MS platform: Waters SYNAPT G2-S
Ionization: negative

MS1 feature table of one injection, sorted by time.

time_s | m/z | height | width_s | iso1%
796 | 714.550 | 1.6e3 | 8 | 51
796 | 502.277 | 4.9e2 | 10 | -
797 | 814.476 | 7.5e2 | 9 | 60
797 | 778.541 | 7.3e2 | 6 | -
799 | 752.533 | 5.6e2 | 7 | -
800 | 149.994 | 8.5e2 | 5 | -
800 | 248.974 | 5.5e2 | 5 | -
800 | 690.601 | 4.3e2 | 14 | -
800 | 786.497 | 3.7e2 | 6 | -
801 | 367.358 | 5.5e2 | 7 | -
802 | 97.934 | 2.5e3 | 6 | -
802 | 139.929 | 2.0e3 | 4 | -
802 | 196.984 | 1.6e3 | 4 | -
802 | 143.923 | 1.2e3 | 5 | -
802 | 692.617 | 1.2e3 | 18 | -
802 | 715.511 | 8.4e2 | 14 | -
802 | 138.961 | 4.8e2 | 6 | -
803 | 850.465 | 3.1e3 | 5 | -
803 | 808.508 | 2.4e3 | 11 | 59
803 | 723.495 | 1.6e3 | 8 | 45
803 | 769.498 | 1.4e3 | 8 | -
803 | 782.493 | 1.3e3 | 12 | 80
803 | 745.499 | 1.2e3 | 10 | 58
803 | 96.960 | 1.1e3 | 4 | -
803 | 806.496 | 8.5e2 | 10 | 63
803 | 423.287 | 6.8e2 | 10 | -
803 | 695.464 | 6.1e2 | 4 | -
803 | 869.519 | 5.0e2 | 7 | -
804 | 873.454 | 3.3e3 | 5 | -
804 | 395.247 | 2.9e3 | 5 | -
804 | 864.445 | 2.6e3 | 6 | -
804 | 794.505 | 2.5e3 | 6 | 43
804 | 814.429 | 2.4e3 | 5 | 41
804 | 826.469 | 2.4e3 | 5 | 42
804 | 773.529 | 1.9e3 | 8 | -
804 | 100.934 | 1.9e3 | 53 | -
804 | 865.500 | 1.7e3 | 9 | 38
804 | 828.480 | 1.6e3 | 5 | 75
804 | 817.498 | 1.5e3 | 8 | 70
804 | 903.519 | 1.4e3 | 6 | -
804 | 771.516 | 1.4e3 | 7 | 41
804 | 789.504 | 1.0e3 | 8 | -
804 | 451.318 | 1.0e3 | 8 | -
804 | 303.199 | 1.0e3 | 5 | -
804 | 844.550 | 9.6e2 | 5 | -
804 | 419.256 | 9.1e2 | 9 | -
804 | 904.584 | 8.8e2 | 8 | -
804 | 867.514 | 8.3e2 | 8 | -
804 | 896.488 | 7.7e2 | 7 | -
804 | 682.589 | 7.0e2 | 27 | -
804 | 683.591 | 6.1e2 | 7 | -
804 | 872.488 | 6.0e2 | 11 | -
804 | 738.504 | 5.7e2 | 13 | -
805 | 626.214 | 3.9e3 | 4 | 36
805 | 256.846 | 3.6e3 | 4 | -
805 | 576.202 | 3.2e3 | 4 | -
805 | 135.895 | 2.6e3 | 5 | -
805 | 628.231 | 2.5e3 | 6 | -
805 | 305.215 | 2.3e3 | 6 | -
805 | 794.542 | 2.3e3 | 8 | -
805 | 850.488 | 2.1e3 | 8 | 80
805 | 277.184 | 2.0e3 | 6 | -
805 | 114.934 | 2.0e3 | 4 | -
805 | 291.200 | 1.9e3 | 4 | -
805 | 118.928 | 1.8e3 | 4 | -
805 | 981.511 | 1.2e3 | 6 | -
805 | 598.208 | 1.1e3 | 4 | -
805 | 924.506 | 1.1e3 | 11 | -
805 | 768.518 | 1.0e3 | 6 | -
805 | 947.509 | 9.5e2 | 7 | 87
805 | 772.580 | 7.8e2 | 12 | -
805 | 820.562 | 7.4e2 | 4 | -
805 | 797.535 | 6.8e2 | 9 | -
805 | 927.518 | 6.4e2 | 12 | -
805 | 899.526 | 5.6e2 | 6 | -
805 | 100.926 | 5.6e2 | 7 | -
805 | 888.475 | 5.4e2 | 11 | -
805 | 818.566 | 4.8e2 | 7 | -
806 | 931.514 | 3.8e3 | 6 | 58
806 | 1025.462 | 3.4e3 | 5 | 84
806 | 214.048 | 2.4e3 | 4 | -
806 | 640.193 | 2.1e3 | 6 | -
806 | 855.499 | 1.8e3 | 6 | -
806 | 967.533 | 1.4e3 | 5 | 50
806 | 664.194 | 1.4e3 | 4 | 45
806 | 925.503 | 1.3e3 | 11 | -
806 | 504.309 | 1.3e3 | 9 | -
806 | 794.565 | 1.3e3 | 13 | -
806 | 924.493 | 1.2e3 | 7 | 76
806 | 943.501 | 1.1e3 | 6 | 58
806 | 847.527 | 1.1e3 | 6 | -
806 | 558.235 | 1.1e3 | 7 | -
806 | 965.520 | 1.1e3 | 6 | -
806 | 831.500 | 1.0e3 | 8 | 65
806 | 723.370 | 7.9e2 | 5 | -
806 | 701.348 | 7.3e2 | 5 | -
806 | 697.353 | 6.8e2 | 7 | -
806 | 582.236 | 6.5e2 | 7 | -
806 | 795.504 | 6.3e2 | 10 | -
806 | 832.494 | 6.2e2 | 7 | -
806 | 915.519 | 5.4e2 | 4 | -
806 | 796.543 | 5.3e2 | 11 | -
806 | 848.541 | 4.8e2 | 12 | -
806 | 544.303 | 4.6e2 | 8 | -
806 | 612.327 | 4.5e2 | 6 | -
807 | 911.558 | 4.0e3 | 7 | 49
807 | 750.531 | 3.9e3 | 5 | -
807 | 303.232 | 3.9e3 | 8 | 25
807 | 881.514 | 3.7e3 | 9 | 50
807 | 901.541 | 3.6e3 | 6 | 62
807 | 852.572 | 3.3e3 | 9 | 35
807 | 871.531 | 2.7e3 | 7 | 52
807 | 194.906 | 2.2e3 | 8 | -
807 | 776.542 | 2.2e3 | 5 | -
807 | 718.536 | 2.1e3 | 8 | 43
807 | 588.329 | 1.6e3 | 7 | 35
807 | 872.529 | 1.5e3 | 6 | -
807 | 747.563 | 1.4e3 | 9 | -
807 | 480.307 | 1.3e3 | 8 | 28
807 | 452.278 | 1.2e3 | 6 | -
807 | 540.329 | 1.2e3 | 7 | -
807 | 450.261 | 1.1e3 | 13 | -
807 | 564.329 | 1.1e3 | 6 | -
807 | 599.318 | 1.0e3 | 5 | -
807 | 437.266 | 1.0e3 | 11 | -
807 | 279.232 | 9.7e2 | 13 | -
807 | 506.324 | 9.5e2 | 10 | -
807 | 494.360 | 9.3e2 | 6 | -
807 | 283.264 | 8.7e2 | 20 | -
807 | 878.587 | 8.6e2 | 5 | -
807 | 765.527 | 8.4e2 | 16 | -
807 | 660.252 | 7.8e2 | 9 | -
807 | 301.216 | 7.8e2 | 7 | -
807 | 796.509 | 7.3e2 | 11 | -
807 | 816.516 | 7.2e2 | 12 | -
807 | 329.248 | 5.7e2 | 6 | -
807 | 820.546 | 5.6e2 | 8 | -
807 | 474.263 | 4.4e2 | 9 | -
807 | 1094.453 | 4.1e2 | 6 | -
807 | 877.574 | 4.0e2 | 5 | -
808 | 854.586 | 3.1e3 | 9 | 49
808 | 592.264 | 3.1e3 | 9 | 34
808 | 850.556 | 3.0e3 | 8 | 52
808 | 844.685 | 2.9e3 | 6 | 69
808 | 832.601 | 2.1e3 | 9 | 46
808 | 775.593 | 1.8e3 | 7 | 32
808 | 546.279 | 1.7e3 | 11 | 41
808 | 770.565 | 1.7e3 | 10 | 44
808 | 856.598 | 1.6e3 | 7 | -
808 | 566.247 | 1.4e3 | 8 | -
808 | 327.233 | 1.3e3 | 7 | -
808 | 771.634 | 1.3e3 | 7 | -
808 | 281.248 | 1.2e3 | 10 | -
808 | 566.344 | 1.1e3 | 6 | -
808 | 199.090 | 9.8e2 | 11 | -
808 | 816.653 | 8.8e2 | 4 | 65
808 | 554.381 | 8.7e2 | 7 | -
808 | 596.295 | 8.6e2 | 5 | -
808 | 255.233 | 8.2e2 | 22 | -
808 | 746.555 | 8.0e2 | 30 | -
808 | 830.668 | 7.8e2 | 7 | -
808 | 894.544 | 7.0e2 | 6 | -
808 | 749.575 | 7.0e2 | 6 | -
808 | 687.543 | 6.8e2 | 7 | -
808 | 797.650 | 6.2e2 | 6 | -
808 | 858.618 | 5.8e2 | 8 | -
808 | 846.544 | 5.4e2 | 10 | -
808 | 880.600 | 5.3e2 | 12 | -
808 | 796.581 | 5.3e2 | 5 | -
808 | 784.509 | 4.6e2 | 5 | -
808 | 464.314 | 3.9e2 | 10 | -
809 | 831.656 | 2.4e3 | 9 | 52
809 | 636.251 | 1.6e3 | 9 | -
809 | 1021.520 | 1.3e3 | 8 | 46
809 | 1089.506 | 1.2e3 | 8 | 60
809 | 544.263 | 1.1e3 | 9 | -
809 | 715.569 | 1.1e3 | 7 | -
809 | 749.530 | 1.0e3 | 3 | -
809 | 803.625 | 1.0e3 | 6 | -
809 | 714.550 | 8.0e2 | 8 | -
809 | 810.523 | 8.0e2 | 12 | -
809 | 818.584 | 6.2e2 | 4 | -
809 | 743.604 | 5.3e2 | 5 | -
809 | 876.675 | 5.2e2 | 4 | -
809 | 728.238 | 4.6e2 | 10 | -
809 | 773.581 | 4.2e2 | 5 | -
811 | 856.507 | 3.3e3 | 10 | -
811 | 594.278 | 1.1e3 | 10 | -
811 | 371.156 | 1.1e3 | 13 | -
811 | 704.237 | 1.1e3 | 11 | -
811 | 544.266 | 7.8e2 | 10 | -
811 | 248.080 | 7.7e2 | 8 | -
811 | 872.562 | 7.3e2 | 5 | -
811 | 926.499 | 5.3e2 | 7 | -
811 | 1140.755 | 4.5e2 | 6 | -
811 | 614.271 | 4.0e2 | 6 | -
811 | 399.186 | 3.9e2 | 5 | -
812 | 296.616 | 1.7e3 | 10 | -
812 | 379.122 | 1.0e3 | 11 | -
812 | 772.225 | 8.1e2 | 11 | -
